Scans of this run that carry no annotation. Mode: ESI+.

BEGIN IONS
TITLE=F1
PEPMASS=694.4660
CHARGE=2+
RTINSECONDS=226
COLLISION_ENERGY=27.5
309.2797 999
133.0863 521
184.0744 141
177.1134 135
195.1239 61
111.0447 57
287.1497 56
375.2038 55
635.3362 53
1278.9114 53
1300.3497 48
419.2327 47
310.2836 46
585.1525 45
END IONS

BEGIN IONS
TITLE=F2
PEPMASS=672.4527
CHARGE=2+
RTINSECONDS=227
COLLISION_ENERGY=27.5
489.3573 999
613.3496 579
309.2792 562
133.0865 373
184.0739 219
146.9828 123
177.1140 96
283.2638 84
546.3582 79
650.0621 75
1251.1810 75
109.1626 62
371.2296 59
199.0440 51
END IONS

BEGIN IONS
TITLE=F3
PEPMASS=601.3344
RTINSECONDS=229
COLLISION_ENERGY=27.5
184.0736 999
91.9497 951
341.3081 299
185.0781 256
528.9170 204
277.1366 193
117.0265 177
88.9248 156
END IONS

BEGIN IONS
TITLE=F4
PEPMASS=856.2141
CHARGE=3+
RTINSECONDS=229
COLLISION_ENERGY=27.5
311.2948 999
312.2994 248
309.2791 245
1467.4861 143
177.1118 143
2099.8735 138
701.0189 126
1523.3103 126
688.6547 126
1295.8807 122
432.4657 106
355.1375 104
318.5920 92
355.2912 91
END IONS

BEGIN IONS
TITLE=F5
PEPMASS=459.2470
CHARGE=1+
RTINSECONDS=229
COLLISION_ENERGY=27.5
459.2504 999
91.9490 535
91.9539 422
146.9821 398
123.9452 317
399.2454 312
363.1032 300
308.1548 288
END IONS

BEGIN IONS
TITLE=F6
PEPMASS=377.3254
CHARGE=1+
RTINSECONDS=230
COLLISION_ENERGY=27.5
89.0599 999
91.9517 876
377.3244 698
277.8067 463
END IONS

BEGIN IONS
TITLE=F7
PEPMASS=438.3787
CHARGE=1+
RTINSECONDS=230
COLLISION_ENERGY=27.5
91.9497 999
373.6095 398
110.9679 383
55.8684 352
109.0752 352
78.3674 349
162.2564 348
97.8374 347
59.8138 341
153.5584 331
152.6365 328
57.4567 301
67.2539 291
62.8485 289
END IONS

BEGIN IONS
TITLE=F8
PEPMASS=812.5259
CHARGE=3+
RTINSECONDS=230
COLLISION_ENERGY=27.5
311.2953 999
184.0734 239
1402.4844 231
1214.3672 206
1692.0276 201
1193.9916 198
177.1129 180
899.9208 180
597.8748 176
309.2804 171
616.7375 164
365.7509 150
206.6215 125
176.1998 124
END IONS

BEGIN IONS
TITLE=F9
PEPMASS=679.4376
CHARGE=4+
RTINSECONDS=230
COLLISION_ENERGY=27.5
619.1870 999
2160.6021 399
309.2815 325
1575.7136 305
2244.5342 303
1415.6897 300
275.1630 214
242.1456 213
246.5394 201
354.4328 198
247.8690 196
271.2116 195
212.2453 188
254.1599 177
END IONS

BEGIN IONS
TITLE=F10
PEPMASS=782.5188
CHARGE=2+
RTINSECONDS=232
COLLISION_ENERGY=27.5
309.2794 999
133.0864 419
310.2839 206
311.2953 136
177.1121 124
184.0743 105
243.1232 60
372.2984 53
287.1477 45
111.0442 43
183.9859 36
184.9151 36
232.4039 36
113.0597 31
END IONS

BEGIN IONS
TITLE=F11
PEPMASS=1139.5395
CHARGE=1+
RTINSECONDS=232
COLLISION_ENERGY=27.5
616.1789 999
86.0967 95
547.3569 52
546.3560 47
487.2819 45
146.9824 42
488.2844 33
657.2053 32
104.1076 28
548.3600 27
341.3069 27
489.2902 26
1139.5396 25
91.9515 22
END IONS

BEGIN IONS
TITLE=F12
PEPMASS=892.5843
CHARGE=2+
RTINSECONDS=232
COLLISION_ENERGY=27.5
309.2797 999
184.0737 788
133.0859 769
310.2840 343
215.3517 144
241.4293 142
146.6209 115
138.3778 107
END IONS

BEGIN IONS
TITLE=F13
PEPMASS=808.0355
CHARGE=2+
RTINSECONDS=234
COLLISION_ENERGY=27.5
133.0861 999
309.2803 832
546.3555 772
487.2855 728
184.0742 672
547.3636 527
1202.9484 487
1020.3806 439
177.1118 435
341.3047 427
310.2846 405
500.0487 382
438.0758 372
313.4630 370
END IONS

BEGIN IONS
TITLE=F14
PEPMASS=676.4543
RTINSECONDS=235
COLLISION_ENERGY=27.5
184.0739 999
616.1794 852
557.1638 77
91.9524 40
616.2823 30
86.0966 25
211.9685 21
END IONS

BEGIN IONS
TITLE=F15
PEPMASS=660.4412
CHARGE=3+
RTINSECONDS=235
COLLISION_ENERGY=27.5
311.2956 999
184.0734 479
848.4521 387
1082.5725 368
262.3465 308
496.2423 307
260.3528 307
192.3813 206
143.9055 193
143.0738 184
END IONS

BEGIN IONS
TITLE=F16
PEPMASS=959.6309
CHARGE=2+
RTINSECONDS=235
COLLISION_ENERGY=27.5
311.2946 999
309.2801 586
133.0861 531
398.1771 238
421.6656 233
132.9590 124
END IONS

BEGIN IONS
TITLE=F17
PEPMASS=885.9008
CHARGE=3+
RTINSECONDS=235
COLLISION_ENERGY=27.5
311.2955 999
309.2807 554
1718.4011 473
803.7338 436
1327.6927 390
1286.4214 376
650.6530 373
546.3547 367
192.9119 236
END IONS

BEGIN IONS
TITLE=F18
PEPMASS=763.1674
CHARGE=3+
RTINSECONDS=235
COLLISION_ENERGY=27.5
311.2942 999
901.3773 268
1357.2195 261
733.7628 260
1245.6155 250
1208.9095 247
1187.3174 241
869.2053 239
647.0248 234
410.3290 220
392.6684 215
231.6624 182
182.9499 159
198.2579 155
END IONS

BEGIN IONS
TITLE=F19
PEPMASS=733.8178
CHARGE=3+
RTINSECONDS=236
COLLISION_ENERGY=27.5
311.2948 999
184.0739 221
312.2987 201
1685.2773 159
2177.4346 154
686.3614 153
1355.0842 151
570.4105 149
1118.0447 141
177.1129 133
306.8537 120
480.0378 119
218.2597 85
164.1606 79
END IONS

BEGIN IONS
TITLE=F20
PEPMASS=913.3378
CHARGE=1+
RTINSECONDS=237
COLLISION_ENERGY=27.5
91.9497 999
89.0601 915
133.0867 803
487.2823 574
87.0443 493
216.7657 457
302.7061 407
595.9749 387
199.0370 385
204.8926 384
104.1073 376
356.8747 369
162.8307 368
317.8854 355
END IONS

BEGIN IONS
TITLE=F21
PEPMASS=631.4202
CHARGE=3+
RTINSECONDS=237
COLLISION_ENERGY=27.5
546.3584 999
790.5231 795
471.4267 669
342.5099 535
428.1398 513
184.6652 478
203.0071 443
264.4437 432
154.5434 348
131.9552 338
END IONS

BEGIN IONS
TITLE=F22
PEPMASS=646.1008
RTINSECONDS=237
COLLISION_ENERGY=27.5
91.9538 999
89.0603 613
133.0868 609
512.7781 362
502.4850 352
87.0444 320
208.8506 310
112.8903 298
64.9394 290
END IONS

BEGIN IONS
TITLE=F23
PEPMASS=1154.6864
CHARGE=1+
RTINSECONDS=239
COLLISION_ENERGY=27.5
487.2816 999
104.1075 966
91.9487 893
546.3524 610
91.9549 559
END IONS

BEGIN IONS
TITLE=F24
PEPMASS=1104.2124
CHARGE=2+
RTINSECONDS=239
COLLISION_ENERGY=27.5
546.3550 999
487.2812 880
547.3582 207
488.2856 167
1069.7291 54
1070.7294 53
1919.1921 31
341.3069 31
1724.6411 29
858.4454 23
745.5723 23
END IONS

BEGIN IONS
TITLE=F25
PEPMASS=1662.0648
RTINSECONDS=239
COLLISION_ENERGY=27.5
546.3557 999
487.2810 980
547.3592 310
488.2839 206
487.3444 76
1077.6425 62
1412.0940 59
380.0784 46
402.5871 46
481.9229 45
367.7092 45
292.0334 44
282.9631 43
146.9812 42
END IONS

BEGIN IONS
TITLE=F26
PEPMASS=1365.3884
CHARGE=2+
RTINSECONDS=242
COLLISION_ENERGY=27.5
546.3549 999
487.2810 650
547.3585 150
1069.7179 129
488.2839 101
1070.7286 38
487.3528 24
988.6044 20
END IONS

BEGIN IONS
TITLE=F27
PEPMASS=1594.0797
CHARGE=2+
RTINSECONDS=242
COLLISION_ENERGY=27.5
546.3549 999
487.2810 633
547.3580 330
488.2841 171
1069.7217 94
1070.7244 93
538.3878 41
END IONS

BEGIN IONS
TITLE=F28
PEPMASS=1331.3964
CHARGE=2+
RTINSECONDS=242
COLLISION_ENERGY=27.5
546.3550 999
487.2811 838
547.3582 178
488.2843 127
1069.7219 81
538.3900 38
1070.7246 36
341.3060 22
END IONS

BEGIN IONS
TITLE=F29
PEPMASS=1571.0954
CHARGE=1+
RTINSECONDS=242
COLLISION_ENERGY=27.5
524.3728 999
184.0739 521
506.3632 143
1047.7502 24
538.3894 23
END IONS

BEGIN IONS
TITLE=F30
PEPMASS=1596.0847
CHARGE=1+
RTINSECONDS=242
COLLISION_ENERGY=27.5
487.2814 999
488.2841 941
547.3582 859
546.3542 835
489.2869 472
548.3619 400
146.9819 115
490.2917 87
549.3652 78
1051.1844 64
1048.2639 64
184.0734 62
538.3893 62
341.3053 57
END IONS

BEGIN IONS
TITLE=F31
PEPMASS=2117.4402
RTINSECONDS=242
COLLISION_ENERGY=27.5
546.3552 999
487.2810 838
547.3594 162
488.2871 110
1069.7159 90
538.3887 65
1070.7197 40
146.9818 31
1367.8173 28
487.3532 26
1420.1259 26
837.7066 26
END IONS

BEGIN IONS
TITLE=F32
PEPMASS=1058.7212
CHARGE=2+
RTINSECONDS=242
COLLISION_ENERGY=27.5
184.0739 999
524.3748 669
506.3632 599
840.7819 491
487.2814 489
546.3466 477
1762.8214 451
661.4764 400
1333.5933 386
587.5032 380
573.5842 338
377.5186 326
503.5685 297
166.3953 212
END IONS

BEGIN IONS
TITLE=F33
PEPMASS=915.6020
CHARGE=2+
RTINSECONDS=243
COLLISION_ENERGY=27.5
311.2954 999
133.0865 276
309.2802 169
177.1117 87
1035.3793 71
310.2849 66
358.3851 58
290.2394 56
326.3588 56
303.0692 54
318.7155 52
END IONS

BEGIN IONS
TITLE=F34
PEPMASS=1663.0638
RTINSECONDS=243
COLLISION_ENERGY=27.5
546.3568 999
487.2798 996
488.2865 546
547.3595 438
616.1859 296
1075.2955 159
548.3655 152
692.4015 143
442.6651 106
306.8866 102
215.8857 98
454.9778 96
170.1553 72
120.7607 54
END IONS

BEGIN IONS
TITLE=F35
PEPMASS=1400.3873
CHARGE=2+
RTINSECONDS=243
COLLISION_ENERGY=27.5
546.3549 999
487.2812 632
547.3593 281
488.2840 199
1070.7290 126
1069.7280 124
1623.2607 111
2169.7720 99
2394.2324 97
2539.2849 92
854.9645 87
2104.3459 87
746.6603 85
694.4697 79
END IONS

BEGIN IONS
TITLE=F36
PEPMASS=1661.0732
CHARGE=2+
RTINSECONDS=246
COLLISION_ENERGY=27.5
546.3555 999
487.2820 408
1069.7246 201
944.9784 95
780.0622 79
499.2896 72
547.3628 62
237.0909 50
END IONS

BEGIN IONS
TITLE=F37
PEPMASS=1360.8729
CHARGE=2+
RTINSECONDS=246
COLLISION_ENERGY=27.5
546.3546 999
487.2808 779
547.3582 200
488.2866 144
757.2858 78
274.0796 58
343.3526 52
END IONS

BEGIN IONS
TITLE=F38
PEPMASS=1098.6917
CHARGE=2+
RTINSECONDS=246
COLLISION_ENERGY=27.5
546.3548 999
487.2805 881
488.2871 223
547.3592 189
2010.4940 91
1795.4969 83
2124.8186 79
574.3806 78
983.8859 67
352.4806 63
298.0174 57
436.5383 56
214.0892 45
END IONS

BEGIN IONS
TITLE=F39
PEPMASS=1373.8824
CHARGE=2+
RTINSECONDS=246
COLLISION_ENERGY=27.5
546.3561 999
487.2815 812
547.3589 201
1463.3701 139
921.7904 120
473.7899 104
237.3431 90
213.5962 80
END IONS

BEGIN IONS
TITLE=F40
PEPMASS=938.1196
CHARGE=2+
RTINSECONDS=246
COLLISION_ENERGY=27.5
311.2952 999
133.0861 378
309.2785 287
779.4045 207
782.0826 172
405.7274 169
543.8300 167
565.0157 164
405.7818 163
1217.6917 155
700.3501 154
453.4225 141
386.2822 130
399.9726 124
END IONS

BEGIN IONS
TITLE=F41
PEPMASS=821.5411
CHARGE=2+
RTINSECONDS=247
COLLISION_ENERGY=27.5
133.0858 999
508.8704 547
218.6732 440
216.8770 406
138.4166 394
192.2824 367
END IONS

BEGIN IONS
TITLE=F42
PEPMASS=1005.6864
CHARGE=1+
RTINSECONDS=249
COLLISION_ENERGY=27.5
104.1077 999
184.0751 952
91.9515 879
524.3705 639
89.0599 460
487.2862 403
981.6580 379
720.7352 340
309.2799 315
77.8792 287
95.9733 286
END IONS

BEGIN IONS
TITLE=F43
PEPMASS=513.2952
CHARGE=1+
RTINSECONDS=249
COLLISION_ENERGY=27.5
91.9509 999
513.2935 853
146.9826 291
70.0113 117
END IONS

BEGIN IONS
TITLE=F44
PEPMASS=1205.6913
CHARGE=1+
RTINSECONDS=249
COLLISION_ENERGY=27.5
104.1074 999
487.2823 781
546.3557 691
91.9522 419
1096.9689 141
584.7836 123
213.1770 122
193.9523 104
END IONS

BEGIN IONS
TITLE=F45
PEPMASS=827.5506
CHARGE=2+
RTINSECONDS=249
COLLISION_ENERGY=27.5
311.2953 999
133.0862 365
309.2797 98
177.1124 88
925.1001 86
1408.2731 83
907.3104 75
587.9084 72
506.2385 67
312.3025 65
558.5842 65
378.0819 57
240.6123 56
211.1407 54
END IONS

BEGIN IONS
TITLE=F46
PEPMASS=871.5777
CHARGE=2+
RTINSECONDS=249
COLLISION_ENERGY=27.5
311.2952 999
133.0861 399
309.2803 230
864.9560 125
177.1124 123
1648.4675 123
1647.5515 118
567.0825 108
975.0467 97
292.6098 87
238.4821 75
206.0870 71
184.0725 70
170.2355 62
END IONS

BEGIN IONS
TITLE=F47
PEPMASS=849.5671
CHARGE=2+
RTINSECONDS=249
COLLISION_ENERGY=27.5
311.2952 999
133.0865 356
488.2866 289
547.3577 214
487.2820 201
177.1122 187
546.3528 179
465.2391 176
309.2809 161
466.2419 130
682.9484 97
779.3591 88
239.1482 81
433.9296 66
END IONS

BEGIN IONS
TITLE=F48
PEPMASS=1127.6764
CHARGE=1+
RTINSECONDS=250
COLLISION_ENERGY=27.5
104.1074 999
487.2836 785
91.9536 406
546.3565 390
631.6238 180
262.1904 167
595.0560 163
309.2802 156
327.9902 152
290.2028 150
470.7786 148
246.7353 147
216.2635 146
392.3810 136
END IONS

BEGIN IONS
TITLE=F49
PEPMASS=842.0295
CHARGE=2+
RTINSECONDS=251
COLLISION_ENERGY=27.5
309.2788 999
337.3112 630
133.0855 603
1053.0208 568
339.4350 484
333.5743 473
296.8590 427
215.4936 392
225.7212 380
166.6407 349
123.5182 278
END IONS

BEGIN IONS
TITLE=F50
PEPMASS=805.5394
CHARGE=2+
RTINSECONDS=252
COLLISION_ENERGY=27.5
311.2946 999
133.0857 363
1595.8522 182
309.2796 170
595.2386 139
484.3177 137
867.7006 125
478.2373 121
814.7089 120
293.8920 112
204.2144 101
245.2281 95
283.1708 92
303.1201 90
END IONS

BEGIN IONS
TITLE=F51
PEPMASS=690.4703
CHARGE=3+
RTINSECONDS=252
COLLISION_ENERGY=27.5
184.0739 999
630.1968 237
858.2974 74
636.2027 70
319.5413 56
261.8914 54
352.6317 54
251.8658 50
275.4763 49
255.6269 46
207.0653 45
168.5121 41
190.1129 40
150.2764 37
END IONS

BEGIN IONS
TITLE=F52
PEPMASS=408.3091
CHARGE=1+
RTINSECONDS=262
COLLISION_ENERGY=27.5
81.0188 999
250.1790 508
91.9533 302
94.0267 294
178.1216 233
164.1051 136
100.0759 135
60.8854 128
END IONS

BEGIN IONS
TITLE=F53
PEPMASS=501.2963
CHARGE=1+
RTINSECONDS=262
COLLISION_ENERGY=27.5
501.2947 999
146.9827 518
91.9519 356
355.3232 154
348.0727 148
251.7515 133
80.9884 123
END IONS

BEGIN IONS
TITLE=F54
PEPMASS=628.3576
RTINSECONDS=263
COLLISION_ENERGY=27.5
501.2958 999
104.1077 973
91.9526 331
184.0727 233
560.3703 197
308.8886 134
269.7717 123
149.0817 121
174.1164 115
269.8017 113
END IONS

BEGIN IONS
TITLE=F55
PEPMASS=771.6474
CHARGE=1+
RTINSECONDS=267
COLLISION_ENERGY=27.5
89.0600 999
91.9494 556
91.9542 387
257.8444 331
689.3667 315
192.1231 285
81.0069 281
144.9888 259
END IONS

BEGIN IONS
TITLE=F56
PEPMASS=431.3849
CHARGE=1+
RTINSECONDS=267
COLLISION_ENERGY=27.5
91.9506 999
258.2209 661
145.9948 629
182.1928 587
76.9475 579
69.8815 575
END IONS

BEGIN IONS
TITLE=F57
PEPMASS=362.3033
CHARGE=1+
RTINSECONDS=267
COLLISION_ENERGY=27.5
362.3040 999
91.9524 21
99.2438 10
194.9715 10
END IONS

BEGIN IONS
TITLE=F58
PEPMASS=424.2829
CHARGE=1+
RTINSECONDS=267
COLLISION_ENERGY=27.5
58.0656 999
91.9537 310
91.9486 285
72.9293 223
146.8902 204
67.0175 194
END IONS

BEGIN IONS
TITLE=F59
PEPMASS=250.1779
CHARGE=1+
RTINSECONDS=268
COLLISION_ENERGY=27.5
250.1786 999
91.9503 11
102.9594 6
END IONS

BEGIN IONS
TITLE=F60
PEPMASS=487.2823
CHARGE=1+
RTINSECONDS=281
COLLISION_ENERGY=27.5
487.2849 999
91.9497 695
146.9824 613
341.3062 427
221.8499 176
158.8464 162
193.1248 151
168.1379 147
END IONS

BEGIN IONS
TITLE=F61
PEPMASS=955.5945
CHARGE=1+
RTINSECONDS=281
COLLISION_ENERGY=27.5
955.5942 999
91.9522 161
89.0600 158
133.0866 102
87.0444 62
309.2801 59
580.9744 48
END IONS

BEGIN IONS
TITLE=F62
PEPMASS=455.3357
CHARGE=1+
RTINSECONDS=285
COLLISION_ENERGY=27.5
455.3361 999
91.9500 71
50.5924 57
104.1925 38
138.5445 33
84.3661 32
73.6202 31
119.6916 29
60.3715 28
58.4764 26
53.2833 22
END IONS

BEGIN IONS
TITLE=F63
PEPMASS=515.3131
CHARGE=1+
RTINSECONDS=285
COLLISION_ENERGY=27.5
515.3107 999
146.9822 676
91.9533 598
369.3368 457
455.9367 256
309.7405 247
224.7589 229
95.8869 204
END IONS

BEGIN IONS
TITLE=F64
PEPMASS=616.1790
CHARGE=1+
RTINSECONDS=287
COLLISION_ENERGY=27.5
616.1760 999
104.1075 551
91.9542 350
91.9483 242
557.1613 206
337.2343 190
317.2512 169
147.1523 162
315.3778 159
239.1442 147
179.0638 145
END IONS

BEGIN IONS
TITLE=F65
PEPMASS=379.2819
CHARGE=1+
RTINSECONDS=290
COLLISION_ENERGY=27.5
379.2835 999
91.9504 461
59.9507 151
195.0634 138
END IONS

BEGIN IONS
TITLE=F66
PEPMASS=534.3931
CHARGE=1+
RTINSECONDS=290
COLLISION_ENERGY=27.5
534.3909 999
86.0968 419
91.9483 202
91.9537 188
286.7847 132
475.3156 129
396.0663 114
163.9287 110
295.9746 106
458.2905 106
163.0161 102
199.0791 100
283.0402 100
302.1918 88
END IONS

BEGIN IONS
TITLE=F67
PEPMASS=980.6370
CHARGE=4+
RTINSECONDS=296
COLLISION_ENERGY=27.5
309.2794 999
307.2644 241
310.2854 228
1232.3098 205
1300.6667 188
502.0298 154
634.5320 150
472.7826 141
283.2625 141
327.3614 126
END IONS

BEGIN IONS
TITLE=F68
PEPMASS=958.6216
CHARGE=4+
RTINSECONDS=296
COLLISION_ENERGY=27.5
309.2796 999
1370.2240 137
522.9232 126
570.2980 123
310.2813 110
307.2639 109
322.7810 95
END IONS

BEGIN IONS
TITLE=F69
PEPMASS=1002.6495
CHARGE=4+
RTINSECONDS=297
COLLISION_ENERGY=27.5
309.2801 999
3671.2683 219
310.2837 203
3916.1316 199
3577.1760 185
1798.5056 179
1489.4144 178
600.4052 171
2217.9822 153
307.2637 145
275.7071 106
278.3619 104
END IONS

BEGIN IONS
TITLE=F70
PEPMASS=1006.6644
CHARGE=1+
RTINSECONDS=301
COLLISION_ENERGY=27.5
377.1970 999
89.0603 980
415.1759 979
321.1359 851
471.2392 791
487.1979 698
543.2607 652
219.1761 647
635.2479 596
731.4171 527
469.1871 524
133.0865 511
149.0602 511
91.9534 500
END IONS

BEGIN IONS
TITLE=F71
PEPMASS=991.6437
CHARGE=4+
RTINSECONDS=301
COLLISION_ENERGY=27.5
309.2796 999
310.2842 162
508.1312 156
697.3663 140
1257.1260 130
605.4358 125
578.1569 120
393.1872 107
306.6752 99
308.2653 95
END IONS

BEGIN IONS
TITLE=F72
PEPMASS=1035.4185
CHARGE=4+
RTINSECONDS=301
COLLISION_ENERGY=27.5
309.2800 999
4083.8313 246
1471.0698 215
1941.9806 207
826.7794 200
1886.8992 197
1357.8483 192
508.1901 165
750.1339 164
516.3612 163
617.2613 159
317.0710 150
END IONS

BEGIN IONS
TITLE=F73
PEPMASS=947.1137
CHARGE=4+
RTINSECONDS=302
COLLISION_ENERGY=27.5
309.2795 999
3459.5942 163
2718.2363 156
3414.5049 155
1038.2433 154
2327.6284 154
310.2832 153
2063.8347 151
1686.3809 148
663.4168 133
307.2646 130
622.9892 108
508.1465 107
327.2019 97
END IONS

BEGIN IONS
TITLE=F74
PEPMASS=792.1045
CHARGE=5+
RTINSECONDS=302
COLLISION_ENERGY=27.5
309.2787 999
310.2815 389
3844.0127 351
1635.5072 326
1187.7051 301
1533.8904 299
1044.4874 271
597.3928 250
494.6744 209
283.2670 197
END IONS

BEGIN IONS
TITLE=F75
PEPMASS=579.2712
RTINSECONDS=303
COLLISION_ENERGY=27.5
164.9212 999
184.0735 328
104.1078 295
142.9397 234
185.0783 102
125.9493 74
161.0538 71
219.1283 71
190.0105 71
129.8641 68
74.0627 62
64.9217 60
END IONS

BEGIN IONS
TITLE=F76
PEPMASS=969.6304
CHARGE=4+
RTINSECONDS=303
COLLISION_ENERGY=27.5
309.2798 999
310.2846 177
508.1032 168
1357.5448 157
2308.4644 155
683.2554 150
1057.4048 142
307.2642 138
1286.3685 135
541.6038 133
558.3184 130
1109.0620 126
659.0565 120
436.7545 109
END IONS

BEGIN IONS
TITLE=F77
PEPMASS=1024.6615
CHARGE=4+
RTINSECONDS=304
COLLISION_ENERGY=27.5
309.2795 999
310.2824 203
777.2343 177
3721.3037 175
922.5396 164
1116.9258 160
309.3582 140
320.6382 137
311.0456 129
437.9453 124
END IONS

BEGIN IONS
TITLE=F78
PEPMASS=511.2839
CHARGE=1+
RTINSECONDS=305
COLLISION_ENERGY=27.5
142.9389 999
91.9524 241
128.9081 96
250.2956 75
76.0278 74
89.8903 73
END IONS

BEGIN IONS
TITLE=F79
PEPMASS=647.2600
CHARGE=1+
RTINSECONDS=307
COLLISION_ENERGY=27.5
164.9211 999
232.9084 354
142.9386 263
91.9539 93
91.9482 76
135.9875 51
517.3210 47
124.8880 44
531.1169 43
77.0343 41
142.8761 40
105.8843 40
89.0384 37
132.9050 36
END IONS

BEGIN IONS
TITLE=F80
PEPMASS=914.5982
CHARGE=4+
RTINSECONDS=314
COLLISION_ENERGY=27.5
309.2796 999
310.2831 222
283.2646 130
307.2649 125
422.0027 97
711.6472 76
578.5416 74
283.1751 73
END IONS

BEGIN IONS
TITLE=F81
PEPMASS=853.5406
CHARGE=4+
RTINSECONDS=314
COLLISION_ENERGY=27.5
309.2795 999
310.2822 166
455.4375 159
926.6410 150
456.5761 140
455.9377 124
268.2372 121
END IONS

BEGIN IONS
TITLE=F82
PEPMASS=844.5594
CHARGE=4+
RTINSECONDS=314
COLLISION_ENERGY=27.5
309.2792 999
310.2825 221
508.5275 91
283.2619 87
339.5336 66
307.2608 64
END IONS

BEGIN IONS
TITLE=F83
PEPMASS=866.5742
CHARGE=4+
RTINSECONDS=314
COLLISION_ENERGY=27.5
309.2795 999
310.2834 185
307.2640 105
2309.2039 88
3263.7480 83
914.1440 77
1700.6376 75
776.2278 69
362.4854 62
460.9380 59
378.4423 58
340.4734 54
253.5526 50
END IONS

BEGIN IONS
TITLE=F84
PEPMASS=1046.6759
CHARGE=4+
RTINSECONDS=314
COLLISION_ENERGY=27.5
309.2794 999
758.0560 169
1037.2772 153
1261.0232 152
508.3145 131
836.2454 131
310.2817 129
878.0918 119
547.7292 116
502.0945 114
END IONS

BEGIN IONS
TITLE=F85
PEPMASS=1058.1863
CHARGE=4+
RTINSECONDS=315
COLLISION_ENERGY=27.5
309.2790 999
310.2837 252
1990.9075 197
674.7181 194
508.2868 180
447.1560 158
422.5968 149
446.3304 148
369.3915 133
END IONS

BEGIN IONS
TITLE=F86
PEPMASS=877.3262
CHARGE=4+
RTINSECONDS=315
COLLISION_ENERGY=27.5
309.2796 999
310.2834 231
1302.7412 79
1256.3444 69
741.4980 68
1019.4124 66
384.1025 60
259.0657 46
END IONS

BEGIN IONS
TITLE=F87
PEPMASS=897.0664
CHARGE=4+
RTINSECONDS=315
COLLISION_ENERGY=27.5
309.2801 999
3365.8606 200
1889.4607 181
1873.2334 176
3166.7988 173
1087.3655 172
2158.8630 167
1013.5883 148
776.8784 145
930.1937 145
728.6382 143
283.2637 142
310.2830 131
569.8439 129
END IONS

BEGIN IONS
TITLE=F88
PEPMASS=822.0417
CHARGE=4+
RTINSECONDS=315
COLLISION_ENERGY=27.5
309.2794 999
307.2636 314
310.2838 270
3109.8013 223
872.4459 164
471.1635 148
473.8175 132
475.6808 129
233.3742 102
END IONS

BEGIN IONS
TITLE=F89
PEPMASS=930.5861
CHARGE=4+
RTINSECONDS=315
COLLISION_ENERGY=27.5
309.2795 999
310.2823 240
3229.9192 184
283.2627 177
361.2602 132
608.9540 124
500.5192 122
675.2065 121
266.9663 102
265.1424 99
END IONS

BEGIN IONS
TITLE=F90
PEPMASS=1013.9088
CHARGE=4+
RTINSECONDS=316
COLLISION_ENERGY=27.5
309.2792 999
310.2827 231
508.2384 181
1152.3210 119
806.7674 89
694.3718 87
666.4382 85
504.2256 75
386.3610 68
314.8493 65
END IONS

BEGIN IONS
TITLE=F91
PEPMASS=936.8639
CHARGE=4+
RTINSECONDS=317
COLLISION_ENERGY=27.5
309.2798 999
416.1767 368
529.3100 316
528.3088 278
472.2463 265
310.2833 229
473.2477 196
733.4276 190
471.2404 162
677.3700 148
676.3564 147
583.2514 145
564.2323 144
415.1747 140
END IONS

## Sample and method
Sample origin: Mus musculus
Acquired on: Thermo Q Exactive Orbitrap
Sample: medium: control diet; treatment: dimethyl fumarate; material: blood plasma; chromatography: Reversed phase; Thermo Acclaim C30 (150 x 2.1mm,3um); sample source: Plasma; diet: ctrl
Dataset: Diet modulates the protective effects of dimethyl fumarate mediated by the immunometabolic neutrophil receptor HCA2 - Lipidomics
